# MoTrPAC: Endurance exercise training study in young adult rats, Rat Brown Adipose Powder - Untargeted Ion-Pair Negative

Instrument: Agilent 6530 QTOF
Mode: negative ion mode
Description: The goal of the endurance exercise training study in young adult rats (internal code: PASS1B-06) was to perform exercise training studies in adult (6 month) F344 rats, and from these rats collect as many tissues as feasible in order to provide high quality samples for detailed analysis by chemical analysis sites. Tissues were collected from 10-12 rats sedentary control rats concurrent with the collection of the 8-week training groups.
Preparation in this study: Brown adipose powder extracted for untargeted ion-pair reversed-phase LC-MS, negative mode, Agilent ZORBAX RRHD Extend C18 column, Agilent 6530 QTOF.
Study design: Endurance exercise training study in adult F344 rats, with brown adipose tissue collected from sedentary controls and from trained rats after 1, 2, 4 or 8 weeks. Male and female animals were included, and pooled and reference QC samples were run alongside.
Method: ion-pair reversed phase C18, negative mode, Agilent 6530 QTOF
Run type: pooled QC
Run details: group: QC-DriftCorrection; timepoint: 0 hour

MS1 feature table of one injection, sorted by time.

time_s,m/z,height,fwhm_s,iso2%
238,318.975,1.9e3,26,-
240,316.979,4.2e3,26,-
240,529.924,3.8e3,25,-
240,410.939,2.5e3,29,-
240,598.958,2.4e3,21,-
240,390.859,2.0e3,20,-
241,474.968,4.7e3,24,-
241,516.955,3.8e3,23,-
241,480.985,3.5e3,26,-
241,422.997,3.3e3,23,-
241,463.013,3.3e3,24,-
241,616.932,2.0e3,21,-
241,476.963,1.9e3,13,-
242,518.956,2.3e3,24,-
242,296.901,2.2e3,13,-
242,665.864,2.0e3,6,-
242,450.922,1.9e3,24,-
243,234.976,9.4e3,28,-
243,398.982,5.4e3,23,-
243,381.010,4.6e3,23,-
243,434.951,2.9e3,24,-
243,504.999,2.3e3,25,-
243,558.963,2.3e3,20,-
244,340.994,3.1e3,25,-
244,498.982,3.0e3,24,-
245,392.965,4.4e3,25,-
245,347.946,3.9e3,19,-
245,400.980,2.7e3,22,-
245,574.947,2.3e3,23,-
245,232.975,2.0e3,20,-
245,368.922,1.9e3,25,-
245,334.977,1.9e3,25,-
246,236.972,4.2e3,27,-
246,244.014,1.9e3,6,-
247,232.869,2.9e3,24,-
247,431.942,1.8e3,24,-
248,429.950,3.7e3,24,-
248,416.979,2.7e3,23,-
248,367.915,2.3e3,28,-
248,455.995,2.1e3,25,-
248,531.919,2.0e3,19,-
248,394.961,1.9e3,26,-
249,159.941,2.2e3,12,-
250,982.996,6.9e3,3,-
250,1035.937,5.0e3,3,-
250,249.978,4.5e3,29,-
250,511.952,3.4e3,23,-
251,141.017,6.0e3,26,-
251,435.966,3.2e3,20,-
251,538.998,2.0e3,22,-
251,412.934,2.0e3,29,-
251,534.920,2.0e3,20,-
251,353.962,1.9e3,25,-
252,130.945,4.6e3,27,-
252,556.970,3.5e3,23,-
252,447.921,3.4e3,23,-
252,576.939,2.8e3,22,-
252,611.924,2.1e3,23,-
253,59.014,3.1e3,9,-
253,456.996,2.7e3,25,-
254,299.006,7.2e3,24,-
254,374.993,4.9e3,25,-
254,267.935,4.3e3,25,-
254,251.974,2.3e3,10,-
254,607.904,1.9e3,13,-
254,605.911,1.8e3,25,-
255,189.957,2.5e3,22,-
255,476.966,2.1e3,11,-
256,124.008,2.1e3,16,-
257,282.085,2.1e3,7,-
259,132.030,8.1e3,7,-
259,231.956,5.5e3,7,-
259,320.988,4.6e3,6,-
259,229.998,3.1e3,12,-
260,287.050,6.7e3,7,-
260,303.015,4.7e3,7,-
260,436.053,4.3e3,6,-
260,115.921,3.8e3,5,-
260,442.070,2.8e3,6,-
260,200.973,2.6e3,9,-
260,472.999,2.6e3,5,-
260,143.977,2.2e3,5,-
260,458.034,2.1e3,6,-
260,309.033,2.0e3,7,-
260,244.963,2.0e3,6,-
260,322.982,2.0e3,7,-
261,317.980,5.2e3,7,-
264,266.947,8.6e3,7,-
264,335.050,6.4e3,6,-
266,165.006,9.5e3,9,-
266,364.967,2.5e3,9,-
266,342.983,2.3e3,7,-
267,197.032,7.3e3,9,-
267,166.012,2.1e3,10,-
271,474.968,3.5e3,15,-
271,365.136,3.3e3,7,-
271,232.870,2.1e3,16,-
271,416.980,1.9e3,14,-
272,232.975,1.9e3,21,-
274,516.956,2.8e3,13,-
274,576.939,1.9e3,60,-
275,529.924,4.0e3,14,-
275,456.995,3.0e3,15,-
275,556.970,2.7e3,16,-
275,498.984,2.6e3,15,-
275,482.982,1.9e3,6,-
276,429.949,4.4e3,15,-
276,374.992,4.1e3,14,-
276,381.009,4.1e3,15,-
276,511.952,3.4e3,16,-
276,431.942,2.2e3,14,-
276,531.919,2.1e3,11,-
276,394.964,1.8e3,12,-
277,480.985,3.3e3,16,-
277,463.012,2.4e3,16,-
278,574.950,2.4e3,13,-
278,611.926,2.3e3,17,-
278,598.958,2.1e3,11,-
278,687.913,2.0e3,16,-
278,538.998,1.9e3,16,-
281,422.037,3.9e3,11,-
281,199.851,2.7e3,27,-
281,328.078,2.2e3,9,-
281,255.105,2.1e3,8,-
282,500.002,4.5e3,5,-
282,527.095,2.8e3,8,-
282,124.008,2.8e3,8,-
282,614.179,2.7e3,6,-
282,498.022,2.5e3,11,-
282,501.023,2.5e3,6,-
282,379.976,2.4e3,8,-
282,486.067,2.4e3,10,-
282,337.928,2.4e3,10,-
282,103.921,2.1e3,9,-
282,436.149,2.0e3,5,-
282,591.126,1.8e3,6,-
283,322.061,9.0e3,10,-
283,246.075,8.9e3,7,-
283,351.133,8.8e3,6,-
283,442.084,8.0e3,5,-
283,427.119,5.9e3,6,-
283,340.034,4.9e3,10,-
283,509.122,4.4e3,7,-
283,445.092,4.3e3,7,46
283,360.162,3.7e3,5,-
283,504.039,3.3e3,10,49
283,419.029,3.2e3,8,-
283,372.993,3.1e3,10,-
283,524.087,2.5e3,5,-
283,609.098,2.5e3,6,-
283,580.025,2.4e3,10,-
283,552.977,2.3e3,5,-
283,503.008,2.2e3,6,-
283,585.009,2.1e3,6,-
283,334.921,2.1e3,6,-
283,577.016,2.1e3,11,-
283,280.013,2.1e3,10,-
283,470.978,1.9e3,8,-
283,536.128,1.9e3,4,-
283,433.136,1.8e3,7,-
284,337.026,8.2e3,8,-
284,404.064,5.1e3,11,-
284,118.926,4.7e3,12,-
284,173.962,3.3e3,7,-
284,532.176,3.1e3,5,-
284,173.102,2.4e3,7,-
284,586.041,2.3e3,9,-
284,342.031,2.3e3,8,-
284,424.033,2.2e3,10,-
284,562.053,1.9e3,8,-
284,394.945,2.8e3,7,-
284,331.091,2.3e3,8,-
286,99.926,3.7e3,22,-
292,368.923,2.3e3,24,-
292,492.944,2.0e3,31,-
292,476.961,2.0e3,41,-
292,370.922,1.9e3,15,-
294,141.017,7.9e3,61,-
294,498.983,2.6e3,38,-
295,236.972,4.8e3,44,-
295,398.982,4.2e3,41,-
295,434.951,2.8e3,38,-
296,367.915,3.1e3,53,-
296,383.115,3.1e3,11,-
296,410.939,2.7e3,38,-
297,569.103,1.0e4,10,-
297,645.089,4.9e3,10,-
297,449.918,2.5e3,42,-
297,504.933,1.9e3,11,-
298,975.208,7.2e3,8,-
298,603.041,3.8e3,11,-
298,660.054,3.3e3,10,-
298,657.948,2.2e3,15,-
298,585.072,2.1e3,11,-
298,658.946,2.1e3,21,-
299,392.965,4.2e3,42,-
299,997.188,3.7e3,8,-
299,627.019,3.1e3,12,-
299,412.934,2.4e3,32,-
299,605.910,2.4e3,45,-
